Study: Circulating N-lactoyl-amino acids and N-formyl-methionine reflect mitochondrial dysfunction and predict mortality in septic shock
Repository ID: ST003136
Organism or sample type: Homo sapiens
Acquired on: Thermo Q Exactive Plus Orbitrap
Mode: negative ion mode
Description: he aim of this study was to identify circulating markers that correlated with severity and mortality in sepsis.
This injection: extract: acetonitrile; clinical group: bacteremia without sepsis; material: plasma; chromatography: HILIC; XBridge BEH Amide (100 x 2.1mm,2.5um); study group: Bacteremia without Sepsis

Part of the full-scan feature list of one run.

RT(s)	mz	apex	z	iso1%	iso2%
311	94.030	1.3e5	-	-	-
312	242.071	6.7e5	-	-	-
312	183.070	5.5e5	-	-	-
312	134.980	5.1e5	-	-	-
312	405.177	3.4e5	-	-	-
312	187.098	3.2e5	-	-	-
312	253.039	2.8e5	-	-	-
312	156.027	2.5e5	-	-	-
312	373.114	2.3e5	-	-	-
312	235.082	2.2e5	-	-	-
312	179.083	1.8e5	-	-	-
313	233.078	1.0e6	-	-	-
313	193.072	7.3e5	-	-	-
313	310.115	5.5e5	-	-	-
313	227.087	5.3e5	-	-	-
313	215.068	5.2e5	-	-	-
313	211.061	5.2e5	-	-	-
313	162.041	3.7e5	-	-	-
313	307.066	3.2e5	-	-	-
313	282.120	2.9e5	-	-	-
313	295.103	2.1e5	-	-	-
313	117.032	1.9e5	-	-	-
313	117.056	1.4e5	-	-	-
313	110.025	1.2e5	-	-	-
313	124.040	1.1e5	-	-	-
315	348.140	8.6e5	-	-	-
315	343.115	7.2e5	-	-	-
315	389.130	5.7e5	-	-	-
315	277.051	4.6e5	-	-	-
315	176.056	3.7e5	-	-	-
315	400.112	3.1e5	-	-	-
315	217.108	2.2e5	-	-	-
315	231.049	1.6e5	-	-	-
315	243.124	1.4e5	-	-	-
315	106.059	1.4e5	-	-	-
315	199.098	1.1e5	-	-	-
316	267.110	1.1e6	-	-	-
316	116.929	1.0e6	-	-	-
316	168.981	9.6e5	-	-	-
316	145.014	9.2e5	-	-	-
316	411.127	7.8e5	-	-	-
316	336.099	6.5e5	-	-	-
316	284.145	6.4e5	-	-	-
316	435.224	5.7e5	-	-	-
316	307.085	4.2e5	-	-	-
316	256.991	4.0e5	-	-	-
316	200.068	3.2e5	-	-	-
316	271.006	2.9e5	-	-	-
316	499.131	2.9e5	-	-	-
316	230.103	2.8e5	-	-	-
316	287.089	2.0e5	-	-	-
316	116.973	1.9e5	-	-	-
316	214.072	1.8e5	-	-	-
316	136.077	1.5e5	-	-	-
316	283.265	1.1e5	-	-	-
316	126.031	1.1e5	-	-	-
317	154.966	1.2e6	-	-	-
317	334.119	1.1e6	-	-	-
317	341.136	9.1e5	-	-	-
317	319.097	8.0e5	-	-	-
317	249.024	7.9e5	-	-	-
317	245.043	5.2e5	-	-	-
317	124.015	4.8e5	-	-	-
317	278.982	4.5e5	-	-	-
317	241.108	4.2e5	-	-	-
317	317.074	4.1e5	-	-	-
317	256.094	3.8e5	-	-	-
317	158.082	3.6e5	-	-	-
317	189.003	2.9e5	-	-	-
317	112.999	2.5e5	-	-	-
317	200.987	2.2e5	-	-	-
317	340.140	2.2e5	-	-	-
317	225.088	2.1e5	-	-	-
317	433.208	1.9e5	-	-	-
317	172.025	1.9e5	-	-	-
317	372.042	1.7e5	-	-	-
317	87.020	1.6e5	-	-	-
317	156.012	1.3e5	-	-	-
317	285.002	1.3e5	-	-	-
317	379.013	1.1e5	-	-	-
317	122.000	1.0e5	-	-	-
317	144.045	9.6e4	-	-	-
317	82.030	8.8e4	-	-	-
318	291.090	1.3e6	-	-	-
318	305.081	1.3e6	1	14	-
318	181.001	8.1e5	-	-	-
318	321.100	6.1e5	-	-	-
318	226.072	4.8e5	-	-	-
318	547.042	4.2e5	-	-	-
318	266.947	4.1e5	-	-	-
318	305.105	4.0e5	-	-	-
318	503.143	2.4e5	-	-	-
318	397.116	2.1e5	-	-	-
318	283.030	1.5e5	-	-	-
318	324.094	1.2e5	-	-	-
319	329.100	1.3e6	-	-	-
319	351.111	1.1e6	1	12	-
319	352.094	5.4e5	-	-	-
319	293.115	5.3e5	-	-	-
319	183.066	4.2e5	-	-	-
